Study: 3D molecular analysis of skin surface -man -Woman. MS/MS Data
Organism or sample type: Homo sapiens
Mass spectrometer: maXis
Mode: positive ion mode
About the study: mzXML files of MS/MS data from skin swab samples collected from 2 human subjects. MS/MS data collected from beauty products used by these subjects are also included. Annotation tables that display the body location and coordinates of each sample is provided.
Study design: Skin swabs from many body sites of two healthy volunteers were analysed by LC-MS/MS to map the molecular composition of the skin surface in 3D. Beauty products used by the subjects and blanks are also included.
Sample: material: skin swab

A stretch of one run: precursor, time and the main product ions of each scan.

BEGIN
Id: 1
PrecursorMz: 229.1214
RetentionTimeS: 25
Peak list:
123.0399 / 0.830
128.0662 / 0.868
153.0502 / 0.943
160.0646 / 0.981
180.0959 / 0.849
182.0912 / 1.000
184.1136 / 0.849
209.0773 / 0.887
210.1449 / 0.943
211.1414 / 0.849
END

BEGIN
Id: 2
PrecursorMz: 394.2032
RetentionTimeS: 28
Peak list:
120.0797 / 0.577
151.0477 / 0.314
155.8476 / 0.308
166.0862 / 1.000
167.0845 / 0.308
207.0636 / 0.359
214.0317 / 0.449
230.1035 / 0.378
233.1658 / 0.359
317.1123 / 0.327
END

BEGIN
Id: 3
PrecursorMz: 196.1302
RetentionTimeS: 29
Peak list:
99.0431 / 0.793
116.9686 / 0.552
127.0704 / 0.535
130.9631 / 0.621
136.0937 / 0.707
154.9891 / 1.000
174.9702 / 0.603
178.9760 / 0.621
181.0989 / 0.552
194.0774 / 0.707
END

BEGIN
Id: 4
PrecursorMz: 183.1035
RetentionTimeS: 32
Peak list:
119.0442 / 0.500
125.0605 / 0.375
133.1037 / 0.385
136.0773 / 0.490
156.1037 / 0.375
160.9751 / 0.577
165.0554 / 1.000
167.1052 / 0.461
172.0891 / 0.548
183.1036 / 0.942
END

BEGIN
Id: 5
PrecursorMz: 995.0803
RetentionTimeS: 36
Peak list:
150.0661 / 0.270
340.1375 / 0.399
370.7323 / 0.311
454.9444 / 0.446
657.9651 / 0.284
675.9383 / 0.311
677.9733 / 0.318
710.5831 / 0.372
922.0008 / 1.000
959.2500 / 0.311
END

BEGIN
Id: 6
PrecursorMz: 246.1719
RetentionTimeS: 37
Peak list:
113.9661 / 0.238
132.1000 / 0.331
183.1246 / 0.254
187.0956 / 0.331
201.1235 / 0.403
212.0923 / 0.331
216.0192 / 0.218
227.1396 / 0.290
229.1140 / 0.298
246.1685 / 1.000
END

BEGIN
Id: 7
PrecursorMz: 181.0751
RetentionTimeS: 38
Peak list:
97.9646 / 0.468
119.0495 / 0.968
121.9915 / 0.652
124.0488 / 1.000
136.0749 / 0.543
139.0677 / 0.500
140.9635 / 0.402
142.9863 / 0.446
160.0195 / 0.631
165.0533 / 0.511
END

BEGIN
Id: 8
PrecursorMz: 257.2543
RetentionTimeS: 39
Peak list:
103.1431 / 0.516
104.9112 / 0.441
133.0899 / 0.538
152.0692 / 0.484
157.0874 / 0.505
219.2134 / 0.430
238.2194 / 0.419
239.1483 / 1.000
255.1940 / 0.548
257.2529 / 0.667
END

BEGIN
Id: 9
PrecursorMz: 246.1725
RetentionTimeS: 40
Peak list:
84.9759 / 0.311
133.0462 / 0.253
164.0372 / 0.253
167.0202 / 0.263
189.1218 / 0.268
201.1241 / 0.416
202.1247 / 0.258
209.0674 / 0.284
229.1165 / 0.610
246.1701 / 1.000
END

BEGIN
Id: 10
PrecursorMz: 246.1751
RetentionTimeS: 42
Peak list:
132.0998 / 0.561
140.1093 / 0.719
169.0816 / 0.632
178.9147 / 0.579
187.0930 / 1.000
189.0887 / 0.561
210.9969 / 0.789
212.1375 / 0.667
229.1113 / 0.702
231.1250 / 0.895
END

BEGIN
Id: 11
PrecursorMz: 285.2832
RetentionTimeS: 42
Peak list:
129.0931 / 0.546
181.0132 / 0.495
183.1401 / 0.392
199.0411 / 0.381
221.0381 / 0.392
227.0764 / 1.000
246.9853 / 0.412
257.2518 / 0.546
266.2640 / 0.454
283.1809 / 0.371
END

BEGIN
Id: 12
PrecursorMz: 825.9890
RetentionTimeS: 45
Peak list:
133.0968 / 0.623
147.1137 / 1.000
205.0896 / 0.738
365.0942 / 0.869
578.9214 / 0.590
617.4576 / 0.804
661.0523 / 0.656
700.6498 / 0.672
722.0405 / 0.623
733.9506 / 0.672
END

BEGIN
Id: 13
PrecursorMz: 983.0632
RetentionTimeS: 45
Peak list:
122.0750 / 0.418
325.2013 / 0.377
328.9843 / 0.353
514.9333 / 0.394
565.9699 / 0.385
618.9966 / 0.320
647.9470 / 0.353
665.8401 / 0.394
789.9847 / 0.475
922.0269 / 1.000
END

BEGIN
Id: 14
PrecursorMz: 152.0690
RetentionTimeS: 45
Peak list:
107.0852 / 0.575
109.0777 / 0.606
109.9775 / 0.564
110.0339 / 0.500
121.0131 / 0.255
134.9608 / 0.330
135.0972 / 0.362
136.1030 / 0.585
146.9979 / 0.500
152.0691 / 1.000
END

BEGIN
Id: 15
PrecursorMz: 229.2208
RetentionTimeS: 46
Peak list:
109.1006 / 0.610
145.9477 / 0.524
167.0666 / 0.537
184.0379 / 0.561
189.9738 / 0.573
190.9654 / 0.744
191.1772 / 0.634
208.0357 / 0.695
211.1099 / 0.549
227.1801 / 1.000
END

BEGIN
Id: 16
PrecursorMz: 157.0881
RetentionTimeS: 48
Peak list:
93.0692 / 0.639
104.0182 / 0.246
106.9904 / 0.705
123.0444 / 0.623
125.0549 / 0.590
132.0884 / 0.836
138.0860 / 0.754
140.0528 / 0.508
155.0338 / 1.000
END

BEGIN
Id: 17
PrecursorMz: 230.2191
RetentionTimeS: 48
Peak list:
114.0043 / 0.390
119.0854 / 0.374
157.9867 / 0.390
168.9626 / 0.390
183.1147 / 1.000
184.1245 / 0.406
188.1185 / 0.423
191.0368 / 0.447
192.1911 / 0.406
228.1424 / 0.439
END

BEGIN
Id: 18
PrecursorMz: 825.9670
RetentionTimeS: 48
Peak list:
197.0805 / 0.224
205.1009 / 0.315
251.0303 / 0.210
294.0165 / 0.413
476.9789 / 0.308
693.9280 / 0.210
701.0499 / 0.252
782.8820 / 0.203
818.4819 / 0.224
825.9695 / 1.000
END

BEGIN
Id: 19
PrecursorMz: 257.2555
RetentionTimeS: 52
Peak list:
163.0675 / 0.887
213.9794 / 0.661
219.0161 / 0.774
221.2454 / 0.679
223.1262 / 0.755
238.1611 / 0.774
239.1466 / 0.981
241.0044 / 0.623
255.0987 / 0.943
255.2449 / 1.000
END

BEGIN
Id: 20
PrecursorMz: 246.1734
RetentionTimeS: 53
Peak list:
112.9908 / 0.960
156.8206 / 1.000
165.0660 / 0.600
176.9714 / 0.940
186.0578 / 0.820
187.0908 / 0.600
209.1509 / 0.980
228.9863 / 0.740
237.1087 / 0.880
244.1691 / 0.660
END

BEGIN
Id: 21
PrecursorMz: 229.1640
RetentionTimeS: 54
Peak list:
127.1198 / 0.495
149.8638 / 0.684
174.7860 / 0.568
183.1159 / 0.568
186.9624 / 0.526
209.1566 / 0.474
211.1085 / 0.505
218.0392 / 0.474
227.0836 / 0.526
227.1794 / 1.000
END

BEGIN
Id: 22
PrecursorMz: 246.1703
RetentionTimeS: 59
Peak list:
76.8873 / 0.193
102.0022 / 0.223
125.0949 / 0.189
132.1066 / 0.202
144.0782 / 0.189
183.0997 / 0.296
187.0987 / 0.262
208.9350 / 0.193
229.2198 / 0.223
246.1687 / 1.000
END

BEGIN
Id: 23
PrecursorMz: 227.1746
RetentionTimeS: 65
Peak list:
113.1030 / 0.424
114.0957 / 0.434
116.0727 / 0.528
153.0896 / 0.424
183.0270 / 0.491
207.0436 / 0.528
207.1295 / 0.443
209.1480 / 0.406
211.1040 / 0.424
227.1734 / 1.000
END

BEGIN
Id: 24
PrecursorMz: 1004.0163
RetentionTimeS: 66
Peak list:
205.0894 / 0.190
282.1336 / 0.185
383.0997 / 0.133
706.0698 / 0.137
731.4294 / 0.173
826.8784 / 0.185
833.0476 / 0.137
895.8582 / 0.149
922.0300 / 0.145
943.9874 / 1.000
END

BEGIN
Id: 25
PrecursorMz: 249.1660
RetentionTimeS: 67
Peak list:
106.9863 / 0.925
109.0631 / 1.000
123.0775 / 0.849
132.1020 / 0.642
136.0681 / 0.793
164.9918 / 0.812
180.1226 / 0.906
205.9853 / 0.679
206.0653 / 0.849
247.1944 / 0.982
END

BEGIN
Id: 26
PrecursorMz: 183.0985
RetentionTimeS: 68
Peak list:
97.9676 / 0.109
126.9919 / 0.124
137.0588 / 0.147
141.9579 / 0.236
142.9658 / 0.130
152.0645 / 0.120
158.0791 / 0.118
166.0544 / 0.130
181.0713 / 0.118
183.0996 / 1.000
END

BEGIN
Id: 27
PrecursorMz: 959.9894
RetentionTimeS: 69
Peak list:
146.0605 / 0.727
248.0748 / 0.891
396.9576 / 0.836
427.2082 / 0.782
467.9891 / 0.764
710.2587 / 0.927
721.5529 / 1.000
779.4714 / 0.927
862.9681 / 0.727
871.1079 / 0.727
END

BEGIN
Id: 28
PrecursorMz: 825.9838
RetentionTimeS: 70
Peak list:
283.1472 / 0.336
295.2597 / 0.305
456.9684 / 0.344
599.9379 / 0.305
631.0212 / 0.242
693.9745 / 0.328
715.0083 / 0.422
743.8711 / 0.391
781.9794 / 0.328
825.9791 / 1.000
END

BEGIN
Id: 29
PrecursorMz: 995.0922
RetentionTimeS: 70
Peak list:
139.9326 / 0.170
170.0221 / 0.225
756.9444 / 0.211
862.3895 / 0.193
908.9505 / 0.197
910.6072 / 0.229
922.0101 / 1.000
923.0178 / 0.381
928.0522 / 0.174
991.0677 / 0.202
END

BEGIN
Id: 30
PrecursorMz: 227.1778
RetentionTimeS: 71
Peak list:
85.8919 / 0.415
114.0918 / 0.504
114.9966 / 0.423
145.9715 / 0.398
183.1135 / 0.447
191.1769 / 0.390
193.1266 / 0.463
225.0594 / 0.463
225.1340 / 0.398
227.1747 / 1.000
END

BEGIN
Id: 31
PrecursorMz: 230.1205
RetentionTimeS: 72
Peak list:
83.0459 / 0.814
118.0853 / 0.814
128.9519 / 0.729
164.9895 / 0.763
179.9116 / 0.678
180.9971 / 0.678
183.1077 / 0.797
183.8949 / 1.000
184.1190 / 0.627
213.1154 / 0.712
END

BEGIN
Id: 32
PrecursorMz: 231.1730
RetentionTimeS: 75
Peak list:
105.0681 / 0.253
116.0705 / 0.367
118.0840 / 0.283
141.9552 / 0.319
145.9644 / 0.253
153.1265 / 0.301
174.9518 / 0.259
183.1127 / 1.000
202.0058 / 0.253
229.2164 / 0.253
END

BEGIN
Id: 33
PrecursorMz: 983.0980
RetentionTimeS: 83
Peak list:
155.0782 / 0.734
305.1280 / 0.596
549.3651 / 0.458
615.1049 / 0.500
648.0117 / 0.415
755.8495 / 0.447
759.9368 / 0.415
827.9482 / 0.415
922.0005 / 1.000
925.0170 / 0.532
END

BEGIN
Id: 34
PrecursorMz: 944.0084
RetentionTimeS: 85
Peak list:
399.8493 / 0.145
478.4440 / 0.166
501.1611 / 0.106
588.8314 / 0.103
729.0347 / 0.145
855.5529 / 0.106
857.7956 / 0.127
889.7975 / 0.133
918.6962 / 0.121
943.9966 / 1.000
END

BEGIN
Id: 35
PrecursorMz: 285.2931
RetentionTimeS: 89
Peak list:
103.0460 / 1.000
133.0851 / 0.342
146.1302 / 0.496
175.1096 / 0.402
188.9708 / 0.470
213.0223 / 0.325
222.1904 / 0.436
225.1071 / 0.419
269.1651 / 0.376
283.1532 / 0.461
END

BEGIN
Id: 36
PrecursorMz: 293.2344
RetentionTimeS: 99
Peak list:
115.9377 / 0.342
123.0423 / 0.417
127.0907 / 0.533
136.0844 / 0.417
141.1147 / 0.458
160.1300 / 1.000
166.0546 / 0.692
181.0937 / 0.442
247.1137 / 0.383
275.2829 / 0.392
END

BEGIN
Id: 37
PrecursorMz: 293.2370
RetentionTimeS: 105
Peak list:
100.0400 / 0.154
102.0912 / 0.171
160.1352 / 1.000
182.0841 / 0.171
205.0810 / 0.164
205.1038 / 0.168
232.0986 / 0.250
253.1000 / 0.154
274.2102 / 0.158
291.0847 / 0.223
END

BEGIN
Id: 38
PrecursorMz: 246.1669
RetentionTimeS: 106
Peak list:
107.9023 / 0.855
112.8745 / 0.774
122.0683 / 0.758
147.0895 / 0.774
148.9733 / 0.935
184.9599 / 1.000
185.0763 / 0.806
187.1023 / 0.758
226.1746 / 0.791
229.1083 / 0.887
END

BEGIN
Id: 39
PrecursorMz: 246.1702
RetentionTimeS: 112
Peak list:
133.1013 / 0.092
153.0872 / 0.105
165.0916 / 0.103
165.1299 / 0.107
187.0363 / 0.113
187.0927 / 0.162
223.0131 / 0.092
227.1184 / 0.097
228.1183 / 0.097
246.1709 / 1.000
END

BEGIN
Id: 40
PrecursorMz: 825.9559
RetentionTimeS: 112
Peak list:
127.9447 / 0.511
245.9446 / 0.543
284.8949 / 0.511
308.8175 / 0.565
353.7637 / 0.478
386.0269 / 0.554
421.9104 / 0.489
469.9677 / 0.478
582.2778 / 0.500
825.9620 / 1.000
END

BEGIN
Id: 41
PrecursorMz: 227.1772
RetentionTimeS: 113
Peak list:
139.9774 / 0.230
149.0632 / 0.249
151.0404 / 0.258
165.1325 / 0.282
186.9519 / 0.249
186.9819 / 0.254
207.1381 / 0.268
225.0792 / 0.498
225.1105 / 1.000
227.1754 / 0.263
END

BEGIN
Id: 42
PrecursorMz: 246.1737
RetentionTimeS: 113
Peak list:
109.0652 / 0.087
187.0963 / 0.126
201.1384 / 0.078
207.0579 / 0.078
214.1191 / 0.084
228.1083 / 0.079
229.1191 / 0.079
230.1171 / 0.089
244.2036 / 0.078
246.1698 / 1.000
END

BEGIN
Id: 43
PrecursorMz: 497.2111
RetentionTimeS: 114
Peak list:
122.0882 / 0.677
139.0372 / 0.677
185.0791 / 0.646
209.0847 / 0.846
210.0873 / 0.877
247.0354 / 0.769
320.1141 / 1.000
347.1335 / 0.769
435.0849 / 0.769
449.1195 / 0.708
END

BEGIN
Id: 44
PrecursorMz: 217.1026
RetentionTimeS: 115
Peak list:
110.9711 / 0.436
139.0513 / 0.487
169.1230 / 0.402
174.0711 / 0.453
178.9707 / 0.402
183.1019 / 1.000
193.0225 / 0.487
199.0961 / 0.632
201.1046 / 0.427
217.1019 / 0.598
END

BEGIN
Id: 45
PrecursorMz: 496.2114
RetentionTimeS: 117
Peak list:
126.8394 / 0.462
223.0873 / 0.453
227.1033 / 0.472
281.1082 / 0.443
292.1390 / 0.472
298.1290 / 0.462
317.1156 / 1.000
329.1283 / 0.434
431.0631 / 0.528
493.3199 / 0.443
END

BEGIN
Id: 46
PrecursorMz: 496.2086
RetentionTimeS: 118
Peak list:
125.0593 / 0.395
153.0551 / 0.357
185.0819 / 1.000
186.0845 / 0.403
317.1219 / 0.372
318.1336 / 0.357
386.0579 / 0.419
454.8608 / 0.426
493.2314 / 0.434
493.8106 / 0.488
END

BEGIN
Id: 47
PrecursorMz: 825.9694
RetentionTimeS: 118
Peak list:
104.8520 / 0.436
120.0580 / 0.436
167.9395 / 0.406
283.1104 / 0.416
308.9642 / 0.634
337.9823 / 0.456
648.0728 / 0.485
694.0794 / 0.574
823.0596 / 0.465
825.9718 / 1.000
END

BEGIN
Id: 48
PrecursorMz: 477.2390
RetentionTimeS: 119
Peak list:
116.9577 / 0.843
185.0843 / 0.823
221.0291 / 0.843
291.0718 / 1.000
316.7861 / 0.843
364.2006 / 0.823
418.0478 / 0.823
434.1220 / 0.843
474.0230 / 1.000
474.2397 / 0.863
END

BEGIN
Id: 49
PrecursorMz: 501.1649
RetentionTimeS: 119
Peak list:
138.0579 / 0.440
199.1056 / 0.320
214.1481 / 0.312
239.9178 / 0.336
281.1082 / 0.352
298.1222 / 0.696
439.2166 / 0.336
483.0437 / 0.368
493.5719 / 0.320
499.5634 / 1.000
END

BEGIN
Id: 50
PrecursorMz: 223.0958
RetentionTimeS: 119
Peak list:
141.9575 / 0.692
158.0916 / 0.769
176.0696 / 0.980
179.0664 / 0.846
180.0558 / 1.000
181.0480 / 0.712
182.9462 / 0.884
182.9839 / 0.750
207.1265 / 0.808
211.1357 / 0.923
END

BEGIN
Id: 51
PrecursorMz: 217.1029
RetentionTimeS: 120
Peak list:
93.9949 / 0.298
116.0577 / 0.230
127.0704 / 0.230
155.1080 / 0.292
171.0826 / 0.309
174.9886 / 0.264
181.0854 / 0.309
183.1000 / 0.657
199.0958 / 0.326
217.1031 / 1.000
END

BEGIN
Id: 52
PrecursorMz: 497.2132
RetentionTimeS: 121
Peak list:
167.0973 / 0.541
185.0772 / 0.941
263.0941 / 0.706
297.1642 / 0.600
299.1368 / 0.812
347.1391 / 1.000
364.1552 / 0.553
455.8802 / 0.694
494.2177 / 0.706
495.2236 / 0.765
END

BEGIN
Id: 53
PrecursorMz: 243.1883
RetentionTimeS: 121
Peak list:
82.0135 / 0.774
85.0273 / 0.903
115.0756 / 0.919
123.1172 / 0.774
153.0871 / 0.790
161.0254 / 0.758
185.0708 / 0.822
193.2188 / 1.000
208.0786 / 0.854
229.1082 / 0.774
END

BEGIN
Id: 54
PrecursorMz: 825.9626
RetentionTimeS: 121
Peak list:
252.0750 / 0.299
276.1154 / 0.306
301.0606 / 0.306
370.1422 / 0.293
389.1219 / 0.293
648.2554 / 0.318
672.2381 / 0.344
750.1267 / 0.293
823.9337 / 0.299
825.9619 / 1.000
END

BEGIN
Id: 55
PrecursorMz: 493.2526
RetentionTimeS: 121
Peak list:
153.0562 / 1.000
185.0803 / 0.783
206.1024 / 0.585
317.1129 / 0.538
317.1653 / 0.528
376.1008 / 0.509
422.2157 / 0.519
452.2247 / 0.764
486.9225 / 0.519
491.0329 / 0.632
END

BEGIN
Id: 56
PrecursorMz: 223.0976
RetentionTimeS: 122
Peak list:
111.0843 / 0.596
121.0633 / 0.923
141.9528 / 0.711
185.0519 / 0.558
194.0219 / 0.962
198.9709 / 0.827
200.0194 / 0.827
205.0894 / 1.000
207.0665 / 0.789
207.1237 / 0.711
END

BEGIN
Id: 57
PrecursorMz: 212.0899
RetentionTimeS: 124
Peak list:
94.0277 / 0.420
112.0239 / 0.450
169.0556 / 0.510
169.9703 / 0.480
174.0237 / 0.440
195.0684 / 0.510
195.0989 / 0.490
195.1195 / 0.750
210.1048 / 0.570
212.0923 / 1.000
END

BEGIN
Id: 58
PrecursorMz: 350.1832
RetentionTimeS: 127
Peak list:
120.0864 / 0.776
153.0846 / 0.657
154.0564 / 0.686
177.0110 / 1.000
187.0947 / 0.851
191.1660 / 0.657
203.1416 / 0.821
211.0692 / 0.716
319.0715 / 0.806
348.2081 / 0.686
END

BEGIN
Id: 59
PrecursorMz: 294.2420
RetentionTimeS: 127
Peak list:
81.9288 / 0.524
119.0462 / 0.403
140.0433 / 0.484
142.1212 / 0.403
160.1321 / 1.000
166.0621 / 0.427
257.1400 / 0.492
263.0392 / 0.427
285.7957 / 0.403
292.0891 / 0.524
END

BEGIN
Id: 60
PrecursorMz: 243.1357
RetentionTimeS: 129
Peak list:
132.1066 / 0.701
149.0923 / 0.649
176.0089 / 0.844
181.0774 / 0.597
189.1242 / 0.675
197.1286 / 0.870
199.1814 / 0.597
222.9982 / 0.597
241.1030 / 0.701
241.1432 / 1.000
END

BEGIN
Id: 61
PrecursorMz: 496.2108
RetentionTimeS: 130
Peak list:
92.0371 / 0.196
138.0618 / 0.287
153.0553 / 0.261
178.0585 / 0.170
185.0803 / 1.000
209.0730 / 0.159
227.0938 / 0.395
228.0551 / 0.179
267.1187 / 0.179
281.1115 / 0.153
END

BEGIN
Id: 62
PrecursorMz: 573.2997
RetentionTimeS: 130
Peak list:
183.0862 / 0.836
184.0785 / 0.687
209.0817 / 0.717
227.1213 / 0.732
313.1197 / 0.866
412.1078 / 0.851
505.0049 / 0.866
529.1078 / 0.836
570.7423 / 0.702
571.4557 / 1.000
END

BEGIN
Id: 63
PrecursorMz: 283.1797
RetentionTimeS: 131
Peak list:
155.1452 / 0.464
161.0886 / 0.581
174.0369 / 0.438
204.0476 / 0.455
210.0411 / 0.500
239.1589 / 0.491
243.2289 / 0.438
267.1545 / 0.455
281.0982 / 0.500
281.1360 / 1.000
END

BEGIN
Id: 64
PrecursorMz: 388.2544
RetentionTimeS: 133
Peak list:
133.0783 / 0.297
146.0774 / 0.311
177.1038 / 0.378
205.1379 / 0.324
230.1216 / 0.351
240.1676 / 0.318
311.0739 / 0.358
343.0836 / 0.406
371.2282 / 1.000
388.2500 / 0.426
END

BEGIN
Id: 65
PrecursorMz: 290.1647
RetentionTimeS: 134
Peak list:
109.0340 / 0.375
111.0444 / 0.309
119.0484 / 0.401
159.1419 / 0.289
160.1302 / 1.000
166.1186 / 0.303
173.0746 / 0.382
181.0855 / 0.316
226.1427 / 0.375
255.1938 / 0.342
END

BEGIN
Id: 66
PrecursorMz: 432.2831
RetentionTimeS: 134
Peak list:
185.0627 / 0.251
197.1279 / 0.261
209.0788 / 0.251
219.0954 / 0.231
268.0629 / 0.477
283.1909 / 0.302
324.9749 / 0.236
372.0822 / 0.272
415.2487 / 1.000
430.1133 / 0.267
END

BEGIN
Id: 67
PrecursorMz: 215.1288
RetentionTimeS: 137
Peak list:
107.0850 / 0.366
111.0758 / 0.358
167.0662 / 0.390
181.0853 / 0.423
197.1109 / 0.358
198.1481 / 0.545
199.0954 / 1.000
200.1036 / 0.350
203.1301 / 0.431
206.1736 / 0.374
END

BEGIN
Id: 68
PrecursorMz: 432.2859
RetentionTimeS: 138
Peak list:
117.0675 / 0.253
124.9947 / 0.267
146.0821 / 0.258
192.0777 / 0.244
221.1444 / 0.387
354.9809 / 0.249
373.1284 / 0.290
415.2537 / 1.000
416.2538 / 0.336
418.6581 / 0.263
END

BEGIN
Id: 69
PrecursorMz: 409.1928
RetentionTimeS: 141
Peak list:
132.0974 / 0.708
198.2304 / 0.695
200.0672 / 0.750
207.1122 / 0.736
209.0800 / 1.000
233.0836 / 0.778
366.2126 / 0.722
371.1076 / 0.722
389.1023 / 0.681
400.2039 / 0.764
END

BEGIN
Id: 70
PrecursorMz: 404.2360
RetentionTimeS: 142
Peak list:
207.1348 / 0.933
208.1451 / 1.000
225.1485 / 0.933
254.8600 / 0.533
304.1417 / 0.544
305.0031 / 0.544
373.1885 / 0.544
393.2115 / 0.667
401.2712 / 0.556
404.2407 / 0.544
END

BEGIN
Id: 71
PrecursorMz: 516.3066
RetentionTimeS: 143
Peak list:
262.1363 / 0.198
331.1714 / 0.256
357.0239 / 0.248
390.6782 / 0.236
471.7943 / 0.211
475.3978 / 0.244
499.2752 / 1.000
501.2864 / 0.236
513.2091 / 0.236
516.3057 / 0.413
END

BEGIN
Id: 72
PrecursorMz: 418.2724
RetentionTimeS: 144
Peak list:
102.0564 / 0.376
108.0366 / 0.397
158.0765 / 0.319
247.0977 / 0.383
303.1566 / 0.383
356.1969 / 0.362
362.6791 / 0.518
401.2370 / 1.000
416.2316 / 0.362
416.2562 / 0.362
END

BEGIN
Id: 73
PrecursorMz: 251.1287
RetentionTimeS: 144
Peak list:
121.0369 / 0.210
141.0885 / 0.178
142.9837 / 0.238
153.0526 / 0.229
175.0727 / 0.173
180.0878 / 0.164
181.0800 / 0.248
210.0871 / 0.257
235.1756 / 0.201
251.1279 / 1.000
END

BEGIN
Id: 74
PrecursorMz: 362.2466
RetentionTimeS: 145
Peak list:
123.0398 / 0.109
135.0762 / 0.109
165.0939 / 0.201
211.0748 / 0.098
247.0695 / 0.098
250.0868 / 0.129
268.0756 / 0.109
330.1398 / 0.105
360.1819 / 0.123
362.2441 / 1.000
END

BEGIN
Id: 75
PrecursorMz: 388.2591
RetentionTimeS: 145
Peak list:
95.0840 / 0.122
133.0882 / 0.180
141.0861 / 0.141
149.1092 / 0.122
165.1246 / 0.138
207.1388 / 0.319
325.0070 / 0.117
371.2269 / 1.000
386.2383 / 0.119
388.2550 / 0.234
END

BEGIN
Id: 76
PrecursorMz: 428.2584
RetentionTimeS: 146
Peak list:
95.0707 / 0.172
111.0429 / 0.149
173.0797 / 0.172
173.1504 / 0.182
356.2194 / 0.175
411.2212 / 1.000
412.2244 / 0.406
415.2567 / 0.185
419.2284 / 0.175
426.2076 / 0.257
END

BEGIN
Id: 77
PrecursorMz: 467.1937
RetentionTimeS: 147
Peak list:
141.0814 / 0.750
161.0354 / 0.684
251.1277 / 0.776
279.1189 / 0.684
283.1505 / 1.000
324.0748 / 0.619
328.8248 / 0.645
355.1309 / 1.000
421.1622 / 0.711
461.1642 / 0.764
END

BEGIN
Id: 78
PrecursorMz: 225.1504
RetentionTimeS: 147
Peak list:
86.9372 / 0.526
87.0022 / 0.590
111.0779 / 0.500
123.0774 / 0.539
142.0950 / 0.744
155.0709 / 0.628
178.0583 / 0.744
192.0612 / 0.641
209.0787 / 1.000
223.1555 / 0.526
END

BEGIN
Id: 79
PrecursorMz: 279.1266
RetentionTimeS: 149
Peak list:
120.0818 / 1.000
125.0080 / 0.353
155.1129 / 0.333
160.9798 / 0.346
187.0960 / 0.372
195.1322 / 0.353
207.1400 / 0.423
223.1348 / 0.314
265.0830 / 0.333
279.1227 / 0.442
END

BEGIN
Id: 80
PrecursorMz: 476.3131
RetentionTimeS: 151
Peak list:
115.0265 / 0.163
133.0800 / 0.148
178.1258 / 0.151
273.9171 / 0.160
311.1368 / 0.154
422.6993 / 0.151
429.4652 / 0.183
459.2781 / 1.000
460.2839 / 0.358
461.1984 / 0.157
END

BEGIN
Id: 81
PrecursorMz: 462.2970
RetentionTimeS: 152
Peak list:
95.0843 / 0.272
191.1118 / 0.249
203.0722 / 0.263
215.0984 / 0.277
265.1426 / 1.000
266.1501 / 0.493
317.1474 / 0.272
429.2590 / 0.263
445.2633 / 0.737
462.2963 / 0.281
END

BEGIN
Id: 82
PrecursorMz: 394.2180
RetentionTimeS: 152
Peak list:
113.0563 / 0.262
147.0676 / 0.257
155.0707 / 0.268
157.0740 / 0.257
209.0931 / 0.262
212.0359 / 0.246
219.1365 / 0.279
348.1225 / 0.317
392.1189 / 0.350
394.2131 / 1.000
END

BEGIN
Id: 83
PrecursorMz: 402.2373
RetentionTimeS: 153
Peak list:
177.1196 / 0.169
216.1125 / 0.198
217.0938 / 0.180
256.9676 / 0.184
341.1913 / 0.188
345.1260 / 0.180
359.1403 / 0.188
385.2067 / 1.000
385.2421 / 0.261
402.2340 / 0.309
END

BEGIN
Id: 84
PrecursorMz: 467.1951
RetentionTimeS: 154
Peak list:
140.0857 / 0.152
251.1847 / 0.152
301.1365 / 0.165
327.1922 / 0.155
364.1323 / 0.165
368.1117 / 0.184
389.2004 / 0.161
413.1912 / 0.181
458.4247 / 0.174
467.1899 / 1.000
END

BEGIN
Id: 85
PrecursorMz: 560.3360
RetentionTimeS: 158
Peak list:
130.0627 / 0.103
151.0330 / 0.105
239.1539 / 0.149
305.1660 / 0.220
455.2387 / 0.107
536.3542 / 0.115
543.3005 / 1.000
544.2994 / 0.304
554.5929 / 0.124
554.7710 / 0.197
END

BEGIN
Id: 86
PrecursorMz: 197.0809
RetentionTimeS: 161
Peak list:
125.0259 / 0.256
137.0961 / 0.231
149.1167 / 0.344
155.1080 / 0.194
161.0532 / 0.387
187.0499 / 0.363
187.0798 / 0.275
195.0823 / 0.225
195.1156 / 0.244
197.0796 / 1.000
END

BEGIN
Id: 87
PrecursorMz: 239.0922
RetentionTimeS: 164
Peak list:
139.0794 / 0.072
139.8573 / 0.062
161.1113 / 0.056
162.0752 / 0.061
183.1186 / 0.058
194.2104 / 0.058
197.1140 / 0.057
209.1105 / 0.060
219.1003 / 0.162
239.0892 / 1.000
END

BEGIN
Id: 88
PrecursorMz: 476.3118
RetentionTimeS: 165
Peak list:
133.0888 / 0.168
177.1101 / 0.187
211.0808 / 0.251
275.1604 / 0.170
297.1479 / 0.352
371.2418 / 0.240
457.3276 / 0.184
459.2771 / 1.000
461.2845 / 0.218
464.9932 / 0.190
END

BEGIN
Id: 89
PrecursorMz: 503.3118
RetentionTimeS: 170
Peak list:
133.0828 / 1.000
137.0636 / 0.188
177.1098 / 0.390
181.0517 / 0.464
325.0877 / 0.282
343.1007 / 0.270
370.6633 / 0.201
451.9880 / 0.201
459.2692 / 0.253
503.3080 / 0.799
END

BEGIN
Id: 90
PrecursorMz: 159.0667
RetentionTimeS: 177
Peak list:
97.9657 / 0.274
101.0556 / 0.159
115.0563 / 0.147
128.0661 / 0.167
146.0869 / 0.111
159.0636 / 1.000
END

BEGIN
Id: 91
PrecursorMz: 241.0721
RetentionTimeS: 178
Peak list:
99.0450 / 0.044
111.0884 / 0.043
159.0605 / 0.056
163.0730 / 0.039
168.9831 / 0.039
181.0466 / 0.324
182.0523 / 0.068
239.0886 / 0.180
239.1279 / 0.039
241.0687 / 1.000
END

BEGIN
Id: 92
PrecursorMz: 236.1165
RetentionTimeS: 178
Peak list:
97.0664 / 0.114
117.0525 / 0.123
158.1141 / 0.138
159.0661 / 1.000
159.1117 / 0.141
179.1143 / 0.148
193.1157 / 0.126
201.0790 / 0.114
203.0764 / 0.119
217.1194 / 0.183
END

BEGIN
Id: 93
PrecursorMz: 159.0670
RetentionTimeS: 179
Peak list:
98.9717 / 0.303
99.0410 / 0.366
106.9842 / 0.473
112.0491 / 0.428
121.1005 / 0.357
139.9985 / 0.366
159.0651 / 1.000
END

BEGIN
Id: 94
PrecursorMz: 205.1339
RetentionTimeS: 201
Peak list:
119.1180 / 0.034
135.1759 / 0.040
158.1243 / 0.012
168.0249 / 0.041
178.1213 / 0.213
179.1236 / 0.056
179.1412 / 0.047
197.1560 / 0.017
202.0880 / 0.041
205.1310 / 1.000
END

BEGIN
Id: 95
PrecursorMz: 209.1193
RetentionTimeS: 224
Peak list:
105.0316 / 0.594
111.0237 / 0.656
118.0410 / 0.672
121.1052 / 0.563
124.0556 / 0.563
135.1182 / 1.000
153.0899 / 0.907
191.1361 / 0.563
193.0854 / 0.797
199.0555 / 0.797
END

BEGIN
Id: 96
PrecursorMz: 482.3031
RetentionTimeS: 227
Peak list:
102.0621 / 0.689
133.0862 / 0.988
137.0543 / 0.500
177.1104 / 1.000
188.1049 / 0.609
199.1228 / 0.592
232.1292 / 0.833
243.1477 / 0.581
265.1633 / 0.517
482.3017 / 0.575
END

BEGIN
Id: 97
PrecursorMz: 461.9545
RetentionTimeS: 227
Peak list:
141.0699 / 0.812
249.1107 / 0.768
249.1452 / 0.783
265.1625 / 0.826
301.8314 / 0.870
369.2701 / 0.913
442.2881 / 0.855
442.4848 / 0.797
459.2438 / 1.000
460.2773 / 0.783
END

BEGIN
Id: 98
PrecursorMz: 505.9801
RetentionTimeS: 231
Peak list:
113.0586 / 0.353
125.1040 / 0.353
177.1157 / 1.000
199.1195 / 0.347
221.1444 / 0.449
243.0790 / 0.377
255.1656 / 0.377
265.1606 / 0.347
294.8500 / 0.323
502.7631 / 0.329
END

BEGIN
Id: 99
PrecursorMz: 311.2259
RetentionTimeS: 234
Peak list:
114.9904 / 0.353
127.0774 / 0.373
189.1285 / 0.360
193.1589 / 0.606
211.1698 / 0.900
212.2045 / 0.333
249.0135 / 0.340
257.1937 / 0.580
275.1985 / 1.000
309.1806 / 0.353
END

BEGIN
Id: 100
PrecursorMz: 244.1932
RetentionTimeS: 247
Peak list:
124.1153 / 0.102
125.1151 / 0.119
156.1759 / 0.096
181.1794 / 0.184
208.1718 / 0.140
209.1568 / 0.105
215.0959 / 0.096
226.1827 / 1.000
226.2138 / 0.123
227.1816 / 0.165
END

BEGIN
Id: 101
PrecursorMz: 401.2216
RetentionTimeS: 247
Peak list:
171.1037 / 0.311
209.1626 / 0.272
227.1246 / 0.300
251.1377 / 0.294
281.0886 / 0.306
301.1196 / 0.294
335.1168 / 0.289
367.2460 / 0.317
399.1881 / 0.278
401.2162 / 1.000
END

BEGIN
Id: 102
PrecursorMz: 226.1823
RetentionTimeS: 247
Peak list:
95.0807 / 0.500
105.0683 / 0.521
129.0977 / 0.606
134.9909 / 0.500
185.1225 / 0.511
208.1466 / 0.745
208.1694 / 0.500
209.1493 / 0.830
217.1147 / 0.681
226.1792 / 1.000
END

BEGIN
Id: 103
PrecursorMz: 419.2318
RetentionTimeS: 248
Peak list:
167.0708 / 0.335
213.1129 / 0.282
226.1030 / 0.291
227.1308 / 0.458
231.1207 / 0.502
245.1372 / 1.000
383.2066 / 0.353
401.2196 / 0.621
402.2114 / 0.278
417.1487 / 0.344
END

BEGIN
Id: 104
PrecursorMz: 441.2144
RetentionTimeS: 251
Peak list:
210.0789 / 0.070
211.1793 / 0.069
236.2332 / 0.066
254.7524 / 0.066
302.0563 / 0.088
385.2495 / 0.062
388.1612 / 0.065
409.4462 / 0.083
423.2824 / 0.066
441.2079 / 1.000
END

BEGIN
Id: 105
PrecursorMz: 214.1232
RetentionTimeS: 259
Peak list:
104.9132 / 0.755
125.0594 / 0.943
149.1314 / 0.207
153.0922 / 0.641
170.0821 / 0.849
171.9821 / 0.453
177.1251 / 0.905
183.1376 / 0.566
191.0204 / 1.000
END

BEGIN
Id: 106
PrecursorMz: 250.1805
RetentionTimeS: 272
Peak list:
107.0853 / 0.227
109.0591 / 0.182
119.0857 / 0.182
135.0603 / 0.164
170.0069 / 0.214
189.1738 / 0.182
208.8749 / 0.205
232.0733 / 0.218
248.1425 / 0.446
250.1771 / 1.000
END

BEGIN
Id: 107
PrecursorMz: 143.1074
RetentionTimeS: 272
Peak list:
92.0773 / 0.544
103.9522 / 0.389
122.9673 / 0.567
123.0313 / 0.056
143.1036 / 1.000
END

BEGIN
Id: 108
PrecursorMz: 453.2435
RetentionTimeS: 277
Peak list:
112.0851 / 0.300
131.0703 / 0.350
145.1242 / 0.325
167.0666 / 0.319
227.1036 / 0.331
362.1720 / 0.356
422.7533 / 0.337
451.2375 / 0.500
451.2694 / 1.000
453.2420 / 0.700
END

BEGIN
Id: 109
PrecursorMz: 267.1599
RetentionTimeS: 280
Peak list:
111.0844 / 0.190
167.0718 / 0.245
174.9888 / 0.264
209.1252 / 0.227
217.1411 / 0.190
235.1547 / 0.222
237.1518 / 0.236
247.0794 / 0.236
265.1465 / 0.269
267.1559 / 1.000
END

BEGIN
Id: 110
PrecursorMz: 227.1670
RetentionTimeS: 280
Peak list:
105.0601 / 0.333
129.0864 / 0.444
143.1053 / 0.325
144.0043 / 0.530
145.9285 / 0.376
166.1085 / 0.419
185.9874 / 0.350
193.1692 / 0.325
196.0929 / 1.000
207.0524 / 0.385
END

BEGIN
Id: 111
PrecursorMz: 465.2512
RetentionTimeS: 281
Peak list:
121.0919 / 0.341
139.0490 / 0.364
141.0912 / 0.402
158.1044 / 0.432
177.1040 / 0.394
328.2375 / 0.333
391.2060 / 0.341
409.2807 / 0.379
459.2653 / 0.371
465.2496 / 1.000
END

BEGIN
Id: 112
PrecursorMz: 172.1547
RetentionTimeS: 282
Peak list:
99.0294 / 0.509
109.9797 / 0.830
129.0706 / 0.962
130.9632 / 1.000
130.9974 / 0.679
146.9931 / 0.792
150.1150 / 0.434
154.8110 / 0.830
172.1519 / 0.736
END

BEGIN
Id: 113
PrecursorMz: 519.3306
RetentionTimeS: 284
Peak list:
137.0916 / 0.659
233.0900 / 0.693
309.1710 / 1.000
349.1970 / 0.636
463.1887 / 0.773
485.3564 / 0.591
498.5027 / 0.727
501.3097 / 0.614
517.2972 / 0.750
517.3134 / 0.807
END

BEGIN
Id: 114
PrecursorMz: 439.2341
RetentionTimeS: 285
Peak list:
119.0810 / 0.260
135.0798 / 0.270
177.1224 / 0.328
192.0891 / 0.279
261.1739 / 0.274
325.9734 / 0.265
347.2658 / 0.265
436.2753 / 0.510
437.2174 / 0.363
439.2313 / 1.000
END

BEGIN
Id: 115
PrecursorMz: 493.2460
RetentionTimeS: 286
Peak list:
107.0852 / 0.267
123.0798 / 0.278
139.0325 / 0.309
177.0589 / 0.283
179.1439 / 0.257
365.2197 / 0.257
458.7662 / 0.366
459.9008 / 0.309
491.2716 / 0.366
493.2464 / 1.000
END

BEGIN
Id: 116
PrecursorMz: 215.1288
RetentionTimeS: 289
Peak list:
105.0511 / 1.000
106.0621 / 0.452
128.9851 / 0.462
135.1806 / 0.398
139.1734 / 0.301
176.0303 / 0.473
182.0780 / 0.484
195.1770 / 0.409
213.1390 / 0.409
215.1252 / 0.516
END

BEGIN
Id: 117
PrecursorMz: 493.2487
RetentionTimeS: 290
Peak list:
125.0973 / 0.807
167.0717 / 0.742
217.1175 / 0.855
289.1671 / 0.807
338.2499 / 0.790
342.9107 / 0.758
399.1659 / 1.000
470.2355 / 0.871
471.1898 / 0.952
491.2760 / 0.774
END

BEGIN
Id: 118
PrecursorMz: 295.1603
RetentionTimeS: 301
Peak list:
117.0677 / 0.282
124.9838 / 0.282
160.1320 / 1.000
161.1352 / 0.681
163.1458 / 0.804
164.1470 / 0.307
214.1310 / 0.288
257.2415 / 0.325
293.1711 / 0.288
293.2454 / 0.564
END
